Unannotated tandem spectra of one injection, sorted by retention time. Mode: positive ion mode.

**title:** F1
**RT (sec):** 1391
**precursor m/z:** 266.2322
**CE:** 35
# Peak m/z, int
138.1686, 677
166.0914, 1806
167.1931, 1131
202.0289, 4914
237.9644, 9999
248.0401, 1514
249.0206, 2966
249.9848, 484
251.0137, 2352
$$$$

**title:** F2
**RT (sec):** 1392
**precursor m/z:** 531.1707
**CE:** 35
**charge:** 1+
# Peak m/z, int
175.0445, 1236
207.1303, 8905
351.0015, 3625
369.1036, 9999
$$$$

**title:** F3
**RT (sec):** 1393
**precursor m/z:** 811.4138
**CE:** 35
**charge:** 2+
# Peak m/z, int
666.1237, 1384
679.7900, 1809
680.5316, 4985
722.7384, 1505
723.5237, 475
728.1127, 562
736.4213, 4606
737.0536, 9999
788.2161, 1682
789.0189, 740
793.4554, 1110
802.1606, 712
1065.6119, 659
1066.5426, 640
1164.6460, 1623
1165.6340, 1440
1166.5464, 490
1221.7776, 738
1222.6616, 577
$$$$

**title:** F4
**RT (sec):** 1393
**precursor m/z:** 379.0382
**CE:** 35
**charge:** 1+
# Peak m/z, int
310.0591, 4201
310.9531, 9999
$$$$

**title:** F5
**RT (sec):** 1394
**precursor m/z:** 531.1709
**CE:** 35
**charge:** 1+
# Peak m/z, int
175.1556, 1445
207.0922, 9999
351.0223, 3554
368.9984, 9672
$$$$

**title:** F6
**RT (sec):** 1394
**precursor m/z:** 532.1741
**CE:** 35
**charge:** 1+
# Peak m/z, int
175.0739, 864
207.1396, 7109
208.2341, 4687
351.0855, 1114
352.1352, 2627
369.0112, 3291
370.0167, 9999
$$$$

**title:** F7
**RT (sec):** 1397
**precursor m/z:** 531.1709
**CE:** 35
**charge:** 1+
# Peak m/z, int
175.1622, 1415
207.1250, 9418
351.1175, 3313
369.0087, 9999
$$$$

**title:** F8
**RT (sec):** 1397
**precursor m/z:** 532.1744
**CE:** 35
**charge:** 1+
# Peak m/z, int
174.9995, 887
207.0835, 6938
208.0849, 4853
351.2678, 1451
352.1459, 2646
368.9991, 3508
370.0107, 9999
$$$$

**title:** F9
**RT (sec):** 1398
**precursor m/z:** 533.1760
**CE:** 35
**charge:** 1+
# Peak m/z, int
175.0910, 1134
176.0738, 899
207.1008, 9892
208.0755, 4401
209.0670, 3884
351.0457, 1811
352.0119, 1141
353.0521, 3120
369.0535, 3606
370.0615, 3559
370.9976, 9999
$$$$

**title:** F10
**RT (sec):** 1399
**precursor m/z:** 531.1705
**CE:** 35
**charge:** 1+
# Peak m/z, int
175.0677, 1359
207.0913, 9960
351.0931, 3774
368.9707, 9999
$$$$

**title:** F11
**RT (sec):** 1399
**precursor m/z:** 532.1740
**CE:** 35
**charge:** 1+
# Peak m/z, int
175.1772, 846
176.1105, 429
207.0862, 9281
208.1037, 6430
351.0409, 1521
352.0973, 4021
369.2013, 4978
370.1270, 9999
$$$$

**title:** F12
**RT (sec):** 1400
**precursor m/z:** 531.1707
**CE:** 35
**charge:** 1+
# Peak m/z, int
175.0896, 1483
207.0872, 9999
351.0572, 3628
369.0086, 9726
$$$$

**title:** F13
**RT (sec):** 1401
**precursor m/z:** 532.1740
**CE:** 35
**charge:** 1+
# Peak m/z, int
175.1368, 906
176.0606, 416
207.1237, 8324
208.1301, 5810
351.1059, 1620
352.1764, 3449
369.1462, 4816
370.0636, 9999
$$$$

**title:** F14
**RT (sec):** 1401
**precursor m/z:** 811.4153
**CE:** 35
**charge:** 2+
# Peak m/z, int
666.0884, 1810
680.1240, 7197
680.8987, 1199
722.6782, 1943
728.0768, 537
736.3186, 7284
737.0250, 9999
737.8759, 455
787.8386, 923
788.4958, 1742
793.1891, 1024
794.1070, 856
802.0499, 561
994.4542, 576
1065.5204, 950
1066.5426, 714
1164.5236, 2405
1165.5774, 1532
1166.6335, 525
1221.6194, 835
1222.5332, 837
$$$$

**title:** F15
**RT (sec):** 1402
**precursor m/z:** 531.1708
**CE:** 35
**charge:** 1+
# Peak m/z, int
175.1487, 1504
207.0621, 9999
351.0520, 3469
368.9737, 9892
$$$$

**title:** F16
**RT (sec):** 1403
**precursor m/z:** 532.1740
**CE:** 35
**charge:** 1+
# Peak m/z, int
175.0766, 1065
207.0817, 8495
208.1709, 6318
351.1234, 1848
352.0945, 3635
369.1198, 5746
370.0228, 9999
$$$$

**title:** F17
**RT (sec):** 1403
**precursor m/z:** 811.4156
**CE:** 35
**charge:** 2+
# Peak m/z, int
666.0576, 1152
666.8433, 409
680.0665, 4880
680.9844, 798
722.6458, 1378
727.8320, 423
736.5898, 9999
737.4411, 1870
788.1322, 1882
788.9446, 445
793.7371, 604
801.6849, 720
1065.5297, 611
1164.5088, 1670
1165.5405, 1216
1221.5193, 445
$$$$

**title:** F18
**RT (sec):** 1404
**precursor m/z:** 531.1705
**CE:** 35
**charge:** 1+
# Peak m/z, int
175.0856, 1637
207.0528, 9999
351.1152, 3188
369.0522, 8676
$$$$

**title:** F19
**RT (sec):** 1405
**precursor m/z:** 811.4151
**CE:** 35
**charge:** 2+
# Peak m/z, int
665.8126, 834
666.5040, 786
680.1009, 4772
680.9790, 786
722.7132, 1278
728.4243, 406
736.6216, 9999
737.4450, 1955
788.1537, 1715
788.9612, 612
793.1846, 455
794.0291, 531
801.7858, 569
994.4529, 497
1065.4646, 676
1066.5404, 421
1164.5288, 1579
1165.5938, 1241
1221.5518, 705
1222.5588, 709
$$$$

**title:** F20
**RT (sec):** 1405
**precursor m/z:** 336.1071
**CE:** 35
# Peak m/z, int
160.1077, 9999
$$$$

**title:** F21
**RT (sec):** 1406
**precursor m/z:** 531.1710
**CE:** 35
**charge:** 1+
# Peak m/z, int
175.1007, 1330
207.1001, 8393
351.0854, 3278
369.0625, 9999
$$$$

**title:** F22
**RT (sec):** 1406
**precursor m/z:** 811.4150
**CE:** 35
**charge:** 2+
# Peak m/z, int
665.8057, 439
666.5353, 811
680.1160, 4765
681.0070, 1018
722.7206, 1192
727.8487, 495
736.6062, 9999
737.4434, 2127
788.1682, 1990
793.6059, 760
1065.4918, 660
1066.5070, 503
1164.5454, 1294
1165.5527, 1190
1166.5806, 439
1221.6035, 439
1222.5699, 431
$$$$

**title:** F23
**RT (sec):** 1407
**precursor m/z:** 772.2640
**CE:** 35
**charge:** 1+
# Peak m/z, int
287.2563, 1418
297.2933, 474
351.3552, 405
368.9880, 4326
399.4730, 540
447.1945, 714
491.0375, 426
528.4946, 936
531.0493, 9999
531.6526, 592
553.3970, 3286
574.4332, 1178
585.2839, 427
604.9962, 766
608.9451, 405
609.7469, 1154
637.3710, 1413
643.4059, 2707
651.1757, 3969
659.7343, 774
673.4917, 731
680.4614, 1553
708.4752, 1844
710.8015, 496
733.1061, 737
736.0553, 1450
745.3628, 780
754.0889, 4970
754.7393, 572
$$$$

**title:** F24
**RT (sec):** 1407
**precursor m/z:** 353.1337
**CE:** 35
# Peak m/z, int
129.0842, 9999
161.1645, 401
163.1794, 580
189.1251, 503
207.1903, 559
307.1498, 433
307.8876, 1784
318.1634, 676
334.3167, 940
335.1105, 2583
336.0861, 6181
337.8918, 467
$$$$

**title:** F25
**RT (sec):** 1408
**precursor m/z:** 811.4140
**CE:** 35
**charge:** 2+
# Peak m/z, int
665.8712, 815
666.5519, 735
680.0743, 4587
680.9809, 848
722.6573, 1296
736.6130, 9999
737.5261, 1717
787.8619, 1030
788.5652, 1013
793.4714, 628
802.0461, 551
994.4495, 408
1065.5117, 632
1164.5242, 1521
1165.5969, 881
1221.6475, 684
1222.6682, 482
$$$$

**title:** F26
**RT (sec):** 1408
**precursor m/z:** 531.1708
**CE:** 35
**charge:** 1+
# Peak m/z, int
175.1444, 1492
207.0757, 9999
351.0454, 3286
369.1057, 9252
$$$$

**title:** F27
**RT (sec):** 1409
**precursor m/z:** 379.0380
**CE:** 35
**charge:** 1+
# Peak m/z, int
310.0259, 3657
310.9847, 9999
$$$$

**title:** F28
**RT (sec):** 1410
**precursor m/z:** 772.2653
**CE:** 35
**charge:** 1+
# Peak m/z, int
350.9549, 1664
369.1476, 6323
530.3698, 416
531.0334, 9999
591.0878, 493
592.3785, 1055
601.4303, 458
616.9046, 2320
618.0722, 796
705.2529, 736
753.2311, 780
754.3658, 2920
$$$$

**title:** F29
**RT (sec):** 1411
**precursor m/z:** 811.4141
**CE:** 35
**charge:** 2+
# Peak m/z, int
666.1215, 1743
667.0432, 591
679.8391, 2214
680.5528, 3484
722.7127, 1456
728.1160, 428
736.6367, 9999
737.4464, 2163
788.1005, 1645
788.8541, 619
793.2547, 1097
794.0301, 766
801.7365, 553
1065.4999, 729
1066.6052, 661
1164.6300, 1648
1165.6981, 1424
1221.6815, 512
1222.7242, 792
$$$$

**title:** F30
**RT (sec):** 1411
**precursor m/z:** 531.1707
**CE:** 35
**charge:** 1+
# Peak m/z, int
175.1343, 1741
207.1469, 9999
351.1149, 3249
369.0060, 9657
$$$$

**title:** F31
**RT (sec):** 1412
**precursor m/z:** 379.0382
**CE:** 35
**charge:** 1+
# Peak m/z, int
309.9731, 3115
310.9679, 9999
$$$$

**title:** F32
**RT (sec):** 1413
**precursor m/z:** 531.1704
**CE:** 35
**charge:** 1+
# Peak m/z, int
175.1548, 1662
207.1252, 9999
351.0344, 3530
369.0457, 9389
$$$$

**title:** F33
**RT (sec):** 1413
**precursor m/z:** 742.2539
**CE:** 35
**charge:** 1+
# Peak m/z, int
351.1427, 431
369.1699, 2184
372.2163, 423
416.3420, 879
449.4352, 825
501.0844, 2939
514.6182, 748
530.7030, 9999
531.4398, 798
536.4619, 419
560.4783, 1379
561.1154, 792
562.5410, 1467
579.0950, 1689
580.5438, 907
606.2887, 2004
612.1213, 1396
625.5573, 1083
628.7675, 810
653.5196, 890
655.7165, 1498
661.4626, 1299
692.1622, 484
693.2966, 4226
698.5110, 501
705.7102, 558
709.9159, 465
720.1362, 552
724.1179, 1058
726.9009, 3476
$$$$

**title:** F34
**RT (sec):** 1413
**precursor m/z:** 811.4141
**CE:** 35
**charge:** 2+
# Peak m/z, int
666.1225, 1844
680.1318, 7045
680.9563, 1455
722.6485, 1784
728.1395, 610
736.3360, 8329
737.0192, 9999
787.8870, 1176
788.5914, 1573
793.2830, 1076
794.0453, 911
801.6671, 641
994.5025, 689
1065.5317, 1017
1066.5027, 717
1164.5591, 2386
1165.6178, 1881
1166.6223, 595
1221.6223, 972
1222.5741, 636
$$$$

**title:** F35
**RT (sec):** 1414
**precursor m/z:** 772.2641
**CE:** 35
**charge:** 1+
# Peak m/z, int
351.0265, 1551
369.1036, 2990
501.5623, 544
530.9785, 9999
566.4901, 760
609.3195, 454
642.0824, 465
674.4584, 491
727.1687, 432
$$$$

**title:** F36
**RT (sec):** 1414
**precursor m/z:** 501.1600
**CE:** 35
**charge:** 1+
# Peak m/z, int
145.0462, 547
177.0821, 9999
321.0329, 2766
339.0349, 8603
$$$$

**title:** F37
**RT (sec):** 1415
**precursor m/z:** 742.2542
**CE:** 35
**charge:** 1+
# Peak m/z, int
290.9648, 467
320.9106, 1730
339.1524, 1452
351.2966, 440
369.1445, 640
442.4778, 687
449.2075, 551
451.4996, 504
500.9417, 9999
516.0575, 416
530.8839, 6186
544.4653, 834
560.1481, 525
566.1954, 414
580.2867, 1511
607.4505, 612
608.3926, 428
625.3549, 1850
627.4694, 498
655.8917, 7153
661.3024, 1421
679.5117, 526
681.4321, 523
684.3108, 516
693.1202, 1769
707.0743, 530
710.1109, 771
724.3763, 2522
725.4942, 800
730.5495, 1245
$$$$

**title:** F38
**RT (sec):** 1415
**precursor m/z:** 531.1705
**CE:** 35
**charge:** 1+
# Peak m/z, int
175.0184, 1732
207.1434, 9999
351.1389, 4182
369.1215, 9242
$$$$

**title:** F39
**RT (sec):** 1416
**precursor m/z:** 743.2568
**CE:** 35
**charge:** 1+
# Peak m/z, int
448.6622, 979
450.1774, 420
497.7686, 1983
541.8230, 688
561.1441, 687
606.7384, 543
607.4206, 1227
608.1635, 730
609.3145, 983
656.0731, 1473
666.4385, 1023
684.0508, 897
693.4461, 9999
694.2953, 496
697.4755, 1233
727.8475, 886
$$$$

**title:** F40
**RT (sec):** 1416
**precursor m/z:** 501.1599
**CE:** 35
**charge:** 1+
# Peak m/z, int
145.0426, 443
177.0618, 9999
321.1687, 2697
339.0246, 9057
$$$$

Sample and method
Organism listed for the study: Brassica oleracea var. capitata
Acquired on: LTQ-FT (Thermo Fisher Scientific)
This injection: tissue: leaf; cultivar: Satsukiou; organism: Brassica oleracea var. capitata
Dataset: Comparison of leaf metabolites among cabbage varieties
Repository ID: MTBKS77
